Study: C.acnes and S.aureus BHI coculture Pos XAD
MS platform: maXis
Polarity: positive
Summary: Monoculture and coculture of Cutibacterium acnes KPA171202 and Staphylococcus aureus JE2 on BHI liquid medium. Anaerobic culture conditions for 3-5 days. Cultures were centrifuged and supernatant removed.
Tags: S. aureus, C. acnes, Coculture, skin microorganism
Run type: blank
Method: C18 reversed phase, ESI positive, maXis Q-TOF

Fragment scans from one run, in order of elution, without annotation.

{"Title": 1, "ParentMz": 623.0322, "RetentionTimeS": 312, "peaks": [[269.9361,5],[289.9445,7],[290.9269,4],[331.9543,11],[351.9592,8],[353.9550,5],[393.9708,22],[413.9769,15],[415.9729,14],[455.9881,20],[457.9836,5],[475.9922,23],[477.9892,38],[478.9869,4],[540.0068,100],[541.0095,13],[558.0170,33],[559.0180,5],[623.0322,99]]}

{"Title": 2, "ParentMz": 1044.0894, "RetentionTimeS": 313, "peaks": [[245.1130,100],[246.1143,12],[247.1175,4],[355.1641,6],[373.1705,12],[374.1788,4],[455.2689,7],[583.3242,21],[584.3297,5],[827.4351,30],[828.4361,13],[829.4371,6]]}

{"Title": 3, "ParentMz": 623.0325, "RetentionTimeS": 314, "peaks": [[287.9477,6],[289.9425,8],[291.9369,5],[329.9571,5],[331.9536,12],[333.9532,5],[351.9602,11],[353.9571,5],[393.9706,21],[413.9774,15],[415.9724,17],[455.9866,22],[457.9831,7],[475.9928,25],[477.9899,37],[478.9811,5],[540.0059,100],[541.0087,12],[558.0179,33],[559.0201,4],[623.0321,91]]}

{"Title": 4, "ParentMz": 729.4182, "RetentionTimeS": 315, "peaks": [[155.1203,10],[199.1074,10],[200.1400,80],[213.0913,9],[217.0748,9],[227.1020,46],[228.1319,43],[229.1143,10],[229.1532,43],[230.1089,9],[296.1891,10],[309.1972,12],[342.1836,18],[344.1826,100],[345.1833,27],[391.2333,9],[455.2686,25],[486.2870,9],[566.2961,9],[583.3240,51],[584.3318,33],[639.3434,10]]}

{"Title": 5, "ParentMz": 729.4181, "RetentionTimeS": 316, "peaks": [[147.0760,11],[167.0855,12],[183.1104,12],[199.1103,11],[200.1399,87],[217.1340,13],[227.1038,39],[228.1313,21],[229.1181,15],[229.1548,47],[245.1300,10],[342.1755,28],[344.1790,100],[345.1865,15],[440.2486,20],[455.2618,13],[472.2807,10],[537.3038,17],[583.3226,68],[584.3297,29],[638.3487,39],[682.3918,12]]}

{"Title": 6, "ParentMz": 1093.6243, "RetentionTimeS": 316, "peaks": [[227.1029,13],[228.1326,5],[245.1108,5],[342.1798,5],[344.1831,100],[345.1834,20],[346.1822,4],[455.2629,4],[472.2355,7],[473.2424,8],[583.3198,10],[584.3322,7],[865.4643,6],[926.5003,42],[927.5010,18],[928.4888,5],[1026.5701,6],[1090.4105,10],[1090.5953,5],[1091.3964,5]]}

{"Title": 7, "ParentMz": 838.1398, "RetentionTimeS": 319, "peaks": [[120.0803,15],[186.1203,8],[197.0494,9],[204.0894,9],[217.0768,10],[229.1528,10],[244.1331,12],[245.1135,100],[274.0969,14],[340.1622,22],[373.1661,10],[453.2433,10],[455.2612,19],[472.2887,9],[556.3350,9],[560.2521,13],[583.3289,19],[584.3270,13],[617.5898,9],[644.0112,28],[653.3719,21],[654.3636,10]]}

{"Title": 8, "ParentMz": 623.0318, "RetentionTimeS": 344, "peaks": [[269.9365,4],[287.9483,5],[289.9418,7],[329.9554,4],[331.9539,11],[351.9597,8],[353.9561,6],[393.9707,20],[395.9669,4],[413.9757,17],[415.9727,17],[455.9847,22],[457.9812,6],[475.9920,20],[477.9890,38],[478.9883,5],[540.0063,100],[541.0090,13],[558.0158,37],[623.0322,97]]}

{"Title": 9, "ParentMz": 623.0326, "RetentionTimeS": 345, "peaks": [[289.9434,7],[311.9444,4],[331.9540,8],[351.9602,7],[373.9607,4],[393.9692,19],[413.9752,13],[415.9713,12],[455.9876,17],[457.9826,6],[475.9929,22],[477.9903,35],[478.9858,5],[540.0056,90],[541.0085,10],[558.0154,30],[623.0318,100]]}

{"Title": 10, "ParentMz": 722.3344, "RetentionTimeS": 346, "peaks": [[116.0721,8],[120.0840,8],[167.0835,8],[184.1071,10],[199.0690,11],[212.1030,30],[215.0649,8],[229.1551,100],[230.1101,15],[230.1590,22],[243.1014,11],[245.1154,21],[259.0992,9],[322.1490,8],[343.1944,12],[358.1176,14],[401.1828,8],[440.2483,25],[534.2073,12],[558.2455,8],[622.0287,8],[631.2655,8]]}

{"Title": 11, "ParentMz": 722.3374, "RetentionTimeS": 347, "peaks": [[186.1252,11],[211.1421,10],[212.1033,22],[229.1552,100],[230.1113,11],[230.1493,11],[243.0624,8],[243.0983,11],[244.1274,9],[245.1141,14],[259.0857,12],[287.0874,23],[309.1490,8],[312.1235,11],[314.1388,12],[315.1351,8],[343.1898,9],[358.1192,13],[440.2456,34],[441.2414,12],[534.2192,18],[622.0369,17]]}

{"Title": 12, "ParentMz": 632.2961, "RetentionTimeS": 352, "peaks": [[130.0677,9],[147.0759,6],[167.0842,9],[189.1022,6],[196.1025,7],[201.1148,8],[211.0724,14],[211.1072,10],[215.1354,9],[218.1064,6],[229.1161,12],[229.1567,100],[230.1555,10],[231.1328,6],[244.1279,12],[255.0945,11],[273.1050,11],[316.0904,7],[337.2003,11],[355.3382,6],[462.2622,11],[538.2759,9]]}

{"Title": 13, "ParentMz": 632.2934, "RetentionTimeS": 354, "peaks": [[97.0326,5],[104.0550,9],[139.0902,5],[167.0820,6],[183.0747,5],[183.1512,7],[185.0965,6],[187.0703,6],[211.0767,5],[211.1084,16],[211.1490,7],[212.1104,8],[215.1381,9],[229.1199,15],[229.1545,100],[230.1539,19],[246.1476,5],[247.1028,5],[255.0932,20],[298.1162,5],[361.2004,7],[515.1494,7]]}

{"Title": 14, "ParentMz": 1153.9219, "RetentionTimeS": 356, "peaks": [[126.0602,7],[186.0748,8],[204.0889,21],[229.1553,11],[245.1143,100],[246.1172,14],[274.0903,63],[275.0874,10],[292.1019,47],[366.1354,12],[373.1658,12],[495.1818,15],[527.2761,6],[560.2554,7],[583.3315,13],[584.3237,8],[653.3595,14],[654.3598,7],[658.2382,6],[827.4177,19],[828.4365,12],[948.3283,6]]}

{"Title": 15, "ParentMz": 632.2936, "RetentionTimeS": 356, "peaks": [[104.0555,7],[157.1012,5],[167.0848,7],[183.1466,6],[185.0936,6],[201.0876,5],[201.1210,13],[211.0742,11],[211.1083,16],[212.1031,5],[215.1451,6],[229.0796,7],[229.1205,6],[229.1550,100],[230.1611,18],[245.1125,5],[255.0968,12],[273.1072,9],[299.0373,4],[360.2015,6]]}

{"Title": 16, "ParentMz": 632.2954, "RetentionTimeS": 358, "peaks": [[104.0548,9],[157.0991,6],[167.0823,5],[201.0883,4],[201.1235,5],[211.0701,7],[211.1092,9],[229.1185,13],[229.1542,100],[230.1578,13],[255.0957,8]]}

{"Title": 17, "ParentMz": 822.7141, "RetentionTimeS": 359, "peaks": [[173.0628,9],[186.0729,12],[197.0460,11],[204.0867,36],[215.0601,9],[229.1554,22],[230.1135,10],[245.1075,11],[256.0861,18],[274.0927,100],[275.0959,16],[286.1818,13],[292.1049,39],[383.2260,40],[384.2486,12],[462.2674,9],[560.2618,9],[611.3086,9],[627.3605,15],[628.3632,11],[790.4080,16],[791.4294,8]]}

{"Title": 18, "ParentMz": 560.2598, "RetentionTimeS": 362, "peaks": [[110.0985,6],[111.0907,7],[112.0821,7],[144.0823,7],[175.1094,6],[217.1346,10],[226.1157,6],[231.9798,5],[234.0836,5],[243.1302,5],[245.1245,7],[257.1067,6],[271.0932,5],[272.1114,6],[299.2520,9],[363.1527,6],[377.0960,5],[407.2301,6],[474.1263,5],[522.2288,7],[558.2526,15],[560.2628,100]]}

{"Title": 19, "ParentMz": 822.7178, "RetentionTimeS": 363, "peaks": [[126.0558,7],[138.0560,7],[186.0775,14],[187.1086,7],[196.0617,11],[197.0465,7],[204.0860,34],[214.0720,6],[215.0638,9],[229.1571,22],[245.1098,10],[274.0924,100],[275.0930,19],[286.1722,13],[292.1027,47],[366.1389,6],[383.2288,43],[384.2307,13],[495.1909,8],[627.3441,14],[728.3963,9],[790.4100,9]]}

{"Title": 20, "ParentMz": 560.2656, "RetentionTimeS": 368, "peaks": [[128.0934,7],[147.1207,5],[148.0569,5],[152.1507,6],[182.0380,6],[188.1025,6],[211.1115,6],[212.0887,5],[215.1425,6],[222.0699,6],[227.1048,5],[229.1091,6],[229.1584,9],[255.1059,6],[276.1468,8],[337.2448,7],[370.1422,6],[387.1771,8],[405.8599,6],[554.2367,5],[558.2485,22],[560.2601,100]]}

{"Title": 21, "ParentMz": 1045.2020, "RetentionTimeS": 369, "peaks": [[186.0769,16],[204.0860,62],[227.1033,27],[229.1617,12],[244.1264,18],[245.1126,40],[256.0798,9],[274.0924,100],[275.0994,17],[292.1018,42],[342.1830,10],[344.1808,84],[345.1811,13],[366.1371,17],[462.2584,11],[495.1767,10],[560.2564,25],[583.3369,24],[683.3915,11],[827.4362,12],[926.5165,10],[927.5101,14]]}

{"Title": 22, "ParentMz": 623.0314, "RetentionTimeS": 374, "peaks": [[287.9475,5],[289.9442,7],[290.9265,5],[291.9375,4],[331.9565,9],[351.9604,8],[353.9575,5],[391.9756,5],[393.9688,22],[395.9650,6],[413.9753,15],[415.9706,15],[455.9871,20],[457.9810,7],[475.9934,20],[477.9887,40],[478.9807,4],[540.0066,100],[541.0055,11],[558.0157,34],[623.0319,95]]}

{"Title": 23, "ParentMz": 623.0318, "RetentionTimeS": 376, "peaks": [[204.9751,4],[269.9383,5],[289.9424,5],[291.9406,5],[329.9587,4],[331.9544,10],[333.9488,5],[351.9582,7],[353.9579,6],[373.9661,5],[393.9707,19],[413.9774,12],[415.9743,15],[455.9874,20],[457.9823,7],[475.9940,24],[477.9888,38],[478.9871,5],[540.0062,100],[541.0095,10],[558.0160,32],[623.0316,100]]}

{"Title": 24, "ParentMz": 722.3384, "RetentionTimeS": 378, "peaks": [[197.1293,7],[212.1063,14],[229.1549,100],[230.1551,11],[245.1122,17],[247.1115,9],[287.0874,18],[325.1856,8],[326.2097,7],[358.1141,8],[427.2589,15],[440.2531,9],[441.2360,8],[462.2697,8],[534.2238,12],[535.2338,11],[554.2476,14],[560.2686,9],[619.3329,7],[622.0316,16],[647.3237,10],[720.2214,8]]}

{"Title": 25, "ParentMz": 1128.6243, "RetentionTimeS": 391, "peaks": [[186.0757,9],[204.0873,9],[213.1215,7],[227.0993,13],[230.1129,8],[274.0933,9],[344.1808,100],[345.1941,7],[538.2260,7],[558.2559,8],[560.2633,19],[560.3052,7],[561.2679,15],[583.3309,11],[584.3322,7],[891.4746,9],[926.4257,7],[926.4935,21],[927.5062,13],[928.5155,8],[1032.6049,10],[1073.9019,7]]}

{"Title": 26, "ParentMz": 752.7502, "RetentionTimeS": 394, "peaks": [[129.1053,18],[191.0841,12],[199.1095,14],[219.0799,11],[226.1563,24],[227.1048,46],[229.1215,16],[229.1533,15],[230.1162,23],[245.1193,16],[247.1312,13],[253.1221,14],[270.1479,12],[298.1465,18],[342.1896,14],[344.1799,100],[345.1794,12],[455.2680,13],[472.2851,13],[583.3280,60],[584.3246,12],[638.3422,17]]}

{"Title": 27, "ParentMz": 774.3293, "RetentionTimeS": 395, "peaks": [[111.0813,10],[120.0802,7],[155.0825,18],[183.1480,8],[203.0929,8],[215.1395,9],[223.1072,7],[229.1573,14],[230.1286,7],[239.1150,8],[244.1293,13],[245.1109,7],[320.0853,9],[320.1597,100],[321.1668,16],[342.0960,10],[455.1701,7],[553.1428,8],[554.2592,7],[560.2545,12],[561.2639,7],[587.1683,7]]}

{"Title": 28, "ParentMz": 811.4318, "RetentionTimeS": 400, "peaks": [[131.1229,6],[169.1308,7],[213.0872,8],[230.1111,7],[244.1324,13],[245.1140,100],[247.1149,7],[256.1344,8],[274.0928,7],[296.1974,6],[342.1822,8],[357.1707,11],[390.1805,7],[395.2646,11],[401.1590,8],[455.2717,8],[516.2803,7],[538.2881,6],[560.2773,16],[583.3232,16],[614.2167,7],[625.2487,6]]}

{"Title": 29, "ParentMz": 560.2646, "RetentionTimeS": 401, "peaks": [[118.0708,4],[120.0847,6],[213.1315,4],[227.1259,4],[229.1407,4],[269.0659,4],[276.1263,7],[279.0906,4],[299.2561,10],[349.8146,4],[356.1064,4],[382.1888,4],[406.9833,4],[498.7341,4],[558.1942,5],[558.2422,24],[560.2640,100]]}

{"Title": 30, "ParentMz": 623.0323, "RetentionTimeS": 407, "peaks": [[269.9370,4],[289.9431,6],[290.9261,4],[291.9402,5],[331.9563,12],[351.9596,9],[353.9568,7],[373.9659,4],[393.9710,22],[413.9744,13],[415.9701,14],[455.9867,19],[457.9828,6],[475.9921,24],[477.9882,41],[540.0056,100],[541.0066,11],[558.0171,34],[623.0316,99]]}

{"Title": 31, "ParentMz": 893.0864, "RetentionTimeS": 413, "peaks": [[167.0325,18],[179.0311,9],[186.0764,19],[197.0450,11],[204.0857,47],[216.0571,7],[229.1586,12],[230.1150,62],[244.1254,7],[274.0913,100],[275.0927,9],[292.1052,28],[344.1804,12],[365.2182,12],[440.2466,8],[495.1720,7],[560.2666,17],[583.3229,8],[594.3329,11],[609.3356,12],[728.4007,15],[838.4443,11]]}

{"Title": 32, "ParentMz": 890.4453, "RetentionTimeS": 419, "peaks": [[168.0646,9],[179.0332,6],[197.0415,6],[204.0890,24],[215.0549,5],[229.1168,5],[230.1134,67],[231.1134,6],[256.0821,13],[274.0926,100],[275.1013,6],[292.1032,47],[344.1772,18],[365.2200,6],[366.1356,8],[495.1785,10],[554.2413,7],[560.2571,14],[594.3260,12],[595.3268,7],[609.3464,7],[629.3190,6]]}

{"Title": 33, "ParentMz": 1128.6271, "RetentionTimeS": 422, "peaks": [[228.1058,7],[344.1787,100],[345.1856,12],[372.1867,7],[409.2441,17],[455.2626,12],[472.2343,13],[538.3025,7],[560.2633,14],[583.3249,20],[584.3252,7],[585.3169,7],[624.2819,9],[653.4168,7],[725.4227,7],[891.4819,9],[924.1412,7],[926.5062,29],[927.4988,16],[928.4990,8],[1032.5895,9],[1033.6364,9]]}

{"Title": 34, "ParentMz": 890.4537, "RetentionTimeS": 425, "peaks": [[162.0772,6],[186.0777,13],[187.0809,8],[197.0563,9],[204.0898,36],[213.0858,7],[230.1130,57],[231.1193,14],[232.0820,12],[245.1084,8],[256.0807,9],[274.0920,100],[275.0944,13],[292.1016,58],[344.1843,21],[365.2173,9],[366.1407,7],[495.1861,16],[560.2617,17],[594.3282,9],[728.3917,11],[838.4492,9]]}

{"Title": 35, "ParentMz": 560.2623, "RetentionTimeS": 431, "peaks": [[95.0913,3],[162.0572,3],[170.0441,4],[173.0942,5],[197.1340,4],[229.1103,2],[233.0831,3],[239.0899,4],[281.1783,3],[294.1767,3],[319.1183,2],[319.1588,3],[337.0317,3],[359.1743,2],[414.1620,2],[522.1801,3],[558.2483,12],[560.2618,100]]}

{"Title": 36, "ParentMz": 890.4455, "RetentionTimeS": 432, "peaks": [[167.0335,9],[179.0349,9],[186.0780,11],[204.0845,21],[215.0562,8],[229.1602,6],[230.1131,77],[245.1218,7],[256.0842,15],[274.0905,100],[275.0980,17],[292.1017,35],[293.0995,7],[337.2235,7],[344.1833,18],[365.2178,10],[560.2672,27],[594.3280,13],[609.3403,10],[653.3546,6],[728.3901,8],[838.4432,8]]}

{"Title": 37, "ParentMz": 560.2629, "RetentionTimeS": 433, "peaks": [[113.0763,3],[118.0856,2],[121.0792,2],[184.0750,3],[197.0495,3],[203.0835,2],[209.1190,2],[289.9496,3],[313.1056,2],[361.0004,3],[558.2465,16],[560.2634,100]]}

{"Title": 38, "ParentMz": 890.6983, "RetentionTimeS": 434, "peaks": [[166.0484,9],[167.0354,8],[186.0794,13],[195.0772,6],[197.0419,7],[204.0876,36],[230.1109,65],[231.1114,8],[244.1340,9],[274.0919,100],[275.0949,15],[292.1023,50],[338.2268,7],[344.1710,9],[365.2179,13],[462.2560,7],[495.1833,10],[560.2659,19],[561.2726,11],[583.3290,8],[594.3142,10],[838.4465,8]]}

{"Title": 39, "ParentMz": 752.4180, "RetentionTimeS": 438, "peaks": [[129.1048,20],[173.1239,21],[187.1462,21],[199.1805,22],[200.1038,39],[201.1266,63],[215.1383,21],[227.1026,28],[229.1161,28],[230.1142,36],[231.0793,85],[244.0898,38],[248.1044,18],[284.1640,26],[315.1300,24],[341.1280,21],[344.1813,32],[359.1373,23],[457.1475,21],[474.1643,100],[475.1703,23],[583.3294,18]]}

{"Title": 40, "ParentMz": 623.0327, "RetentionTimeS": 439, "peaks": [[125.9931,5],[287.9475,5],[289.9429,7],[291.9383,5],[329.9584,5],[331.9540,14],[333.9484,5],[351.9615,9],[353.9593,4],[393.9703,24],[413.9767,14],[415.9712,16],[455.9879,18],[457.9853,9],[475.9929,25],[477.9895,41],[478.9884,6],[540.0063,100],[541.0124,11],[558.0176,31],[559.0154,5],[623.0318,94]]}

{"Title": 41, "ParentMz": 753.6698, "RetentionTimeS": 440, "peaks": [[199.1803,16],[200.1012,32],[201.1242,42],[203.0826,15],[229.1180,41],[231.0802,100],[244.0944,50],[248.1085,26],[284.1555,20],[286.1350,18],[298.1053,20],[315.1320,31],[316.1209,15],[341.1216,17],[344.1803,19],[359.1380,32],[456.1581,26],[457.1332,26],[474.1634,62],[475.1679,14],[560.2578,24],[587.2498,25]]}

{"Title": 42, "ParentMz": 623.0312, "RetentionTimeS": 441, "peaks": [[269.9387,5],[289.9430,7],[290.9274,5],[291.9388,6],[331.9527,14],[351.9581,7],[353.9544,5],[393.9691,21],[395.9652,4],[411.9779,4],[413.9754,16],[415.9727,12],[455.9874,22],[457.9828,6],[475.9939,22],[477.9865,39],[478.9915,5],[540.0054,96],[541.0085,12],[558.0170,32],[623.0316,100]]}

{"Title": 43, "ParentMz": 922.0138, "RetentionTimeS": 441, "peaks": [[135.0068,5],[173.0959,3],[201.1271,3],[204.0839,4],[230.1129,3],[244.1288,5],[245.1143,3],[274.0907,6],[326.2301,3],[339.1724,3],[340.1618,3],[345.1852,3],[366.1448,3],[440.2448,3],[484.2437,3],[536.1544,3],[538.2881,4],[558.2554,6],[560.2653,13],[594.2762,3],[789.9762,3],[922.0123,100]]}

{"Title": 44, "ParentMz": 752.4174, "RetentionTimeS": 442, "peaks": [[129.1044,25],[173.1288,15],[187.1451,14],[199.1817,18],[200.1064,26],[201.1242,37],[213.0724,13],[229.1197,34],[231.0803,100],[244.0936,61],[248.1075,40],[284.1600,20],[286.1429,22],[298.1044,24],[315.1309,19],[341.1294,20],[357.1754,14],[359.1388,38],[456.1476,22],[457.1373,22],[474.1640,55],[587.2473,19]]}

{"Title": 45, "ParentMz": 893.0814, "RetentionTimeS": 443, "peaks": [[186.0741,25],[197.0450,11],[204.0827,20],[213.0847,12],[230.1150,100],[231.1166,14],[244.1306,9],[256.0780,10],[274.0930,96],[275.0923,18],[292.1041,45],[344.1770,16],[366.1425,9],[495.1812,22],[558.2379,11],[560.2587,45],[561.2625,15],[594.3232,12],[728.3931,12],[772.3903,9],[891.3878,9],[891.4528,8]]}

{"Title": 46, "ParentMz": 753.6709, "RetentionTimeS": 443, "peaks": [[129.1041,16],[199.1801,17],[200.1063,21],[201.1244,37],[203.0866,13],[213.0699,16],[229.1168,22],[231.0807,100],[232.0832,19],[244.0945,27],[248.1087,31],[284.1586,26],[286.1390,14],[298.1034,20],[344.1805,15],[359.1370,25],[456.1533,20],[457.1404,15],[474.1646,75],[475.1627,18],[560.2600,14],[587.2468,14]]}

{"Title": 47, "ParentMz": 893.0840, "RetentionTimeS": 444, "peaks": [[167.0291,10],[179.0371,9],[186.0700,12],[204.0895,34],[227.0987,9],[230.1133,51],[245.1155,20],[274.0938,100],[275.0969,14],[292.1041,34],[344.1818,27],[345.1829,9],[366.1417,8],[495.1735,9],[502.2623,8],[554.2453,8],[560.2583,34],[594.3318,14],[609.3446,9],[728.4007,11],[772.4006,10],[838.4408,12]]}

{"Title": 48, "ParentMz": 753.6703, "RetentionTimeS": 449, "peaks": [[200.1054,23],[201.1247,44],[203.0825,14],[213.0685,18],[215.1406,16],[229.1192,35],[231.0800,100],[244.0913,38],[248.1072,43],[284.1593,27],[286.1405,16],[298.1034,25],[315.1258,17],[344.1779,16],[359.1406,39],[385.2024,17],[456.1544,31],[457.1384,23],[474.1651,59],[475.1602,18],[587.2484,18],[588.2505,15]]}

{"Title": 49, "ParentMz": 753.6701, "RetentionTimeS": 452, "peaks": [[159.0921,22],[189.0895,21],[199.1830,34],[200.1019,44],[201.1240,67],[229.1183,65],[231.0823,100],[244.0915,78],[248.1081,38],[284.1579,27],[298.1052,32],[302.1717,24],[315.1275,37],[341.1214,22],[342.2010,21],[359.1395,75],[360.1227,33],[456.1507,25],[457.1408,25],[474.1644,78],[475.1630,24],[587.2479,21]]}

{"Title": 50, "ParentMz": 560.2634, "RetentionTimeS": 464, "peaks": [[124.0770,2],[126.0233,2],[139.1176,3],[162.0513,2],[167.1233,3],[171.0763,4],[185.0517,2],[227.1399,2],[229.0606,3],[229.1586,3],[230.0587,3],[245.0801,3],[252.0987,3],[268.1275,2],[299.2588,5],[300.3013,2],[324.7358,2],[397.2322,2],[462.2667,4],[477.9760,2],[558.2523,24],[560.2597,100]]}

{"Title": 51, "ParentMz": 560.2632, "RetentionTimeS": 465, "peaks": [[136.0738,2],[164.9670,2],[178.0697,2],[203.1088,4],[228.9633,3],[244.0876,2],[245.1364,3],[263.1439,2],[292.1655,3],[299.2560,4],[404.1985,2],[487.2279,2],[558.2457,21],[560.2628,100]]}

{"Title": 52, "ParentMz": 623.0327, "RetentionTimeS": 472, "peaks": [[125.9953,4],[287.9471,4],[289.9420,5],[290.9280,4],[291.9389,5],[331.9534,12],[333.9488,5],[351.9610,9],[353.9553,5],[391.9731,5],[393.9707,27],[413.9757,16],[415.9731,12],[455.9873,18],[457.9808,8],[475.9932,19],[476.9937,4],[477.9887,37],[540.0060,100],[541.0078,13],[558.0159,32],[623.0315,99]]}

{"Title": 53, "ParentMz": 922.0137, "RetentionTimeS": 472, "peaks": [[127.0353,3],[173.1293,4],[177.0114,3],[211.0980,3],[212.1005,3],[229.1578,3],[338.1173,3],[350.1381,3],[406.1982,3],[422.2356,3],[502.2489,4],[538.2863,3],[558.2378,5],[560.2598,15],[561.2638,5],[565.9749,3],[686.4493,3],[790.0089,4],[794.1880,3],[879.2712,3],[922.0140,100]]}

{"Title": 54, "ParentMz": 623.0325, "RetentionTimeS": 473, "peaks": [[269.9360,5],[289.9452,6],[291.9416,6],[329.9573,6],[331.9547,15],[333.9486,5],[351.9586,8],[353.9540,6],[373.9624,5],[393.9706,20],[395.9647,4],[413.9793,16],[415.9722,13],[455.9859,23],[457.9827,7],[475.9928,25],[477.9886,40],[478.9944,5],[540.0071,100],[541.0093,11],[558.0174,35],[623.0325,88]]}

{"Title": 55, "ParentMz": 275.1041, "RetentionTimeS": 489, "peaks": [[117.0681,6],[118.0567,4],[129.0724,8],[130.0679,6],[143.0691,5],[147.0458,44],[156.0810,29],[157.0812,10],[160.0886,4],[183.0901,10],[184.0755,100],[185.0807,24],[188.0704,5],[194.0572,5],[198.0580,15],[202.0879,38],[203.0793,7],[203.1070,13],[212.0701,8],[233.1301,6],[240.0658,9],[256.2659,6]]}

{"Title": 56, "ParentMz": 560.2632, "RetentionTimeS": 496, "peaks": [[120.0845,3],[130.0845,3],[136.1096,4],[183.1142,3],[214.1075,4],[229.1506,6],[388.2213,3],[462.2740,4],[477.2102,3],[558.2516,29],[560.2618,100]]}

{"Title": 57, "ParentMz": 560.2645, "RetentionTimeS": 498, "peaks": [[120.0805,3],[155.0056,3],[187.0794,2],[229.1596,2],[242.1129,2],[249.1626,2],[271.1143,2],[302.0345,2],[304.0343,3],[304.1724,2],[314.1072,5],[342.0443,3],[343.2209,2],[359.0315,5],[380.0813,2],[460.1504,3],[517.2737,3],[558.2478,18],[560.2629,100]]}

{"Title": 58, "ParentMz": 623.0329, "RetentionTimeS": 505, "peaks": [[269.9359,5],[289.9421,7],[291.9402,6],[311.9470,5],[331.9534,12],[351.9599,10],[353.9591,5],[373.9682,5],[393.9697,21],[411.9837,4],[413.9774,16],[415.9720,16],[455.9872,19],[457.9840,6],[475.9922,20],[477.9904,36],[478.9879,5],[540.0068,100],[541.0082,13],[558.0165,31],[623.0311,87]]}

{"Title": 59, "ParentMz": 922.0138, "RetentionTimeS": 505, "peaks": [[173.1358,3],[185.1365,3],[267.0506,3],[355.1593,3],[560.2634,13],[561.2604,6],[561.3074,3],[562.2710,4],[572.2222,3],[625.1099,2],[790.0260,3],[910.3785,2],[922.0091,100]]}

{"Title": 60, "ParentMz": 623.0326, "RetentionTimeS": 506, "peaks": [[289.9406,6],[290.9286,5],[291.9390,5],[331.9540,13],[351.9614,8],[353.9518,6],[373.9645,4],[391.9768,4],[393.9698,22],[395.9660,4],[413.9759,15],[415.9702,16],[455.9853,20],[457.9829,6],[475.9936,20],[477.9882,38],[478.9844,6],[540.0055,100],[541.0094,10],[558.0150,34],[559.0160,6],[623.0313,91]]}
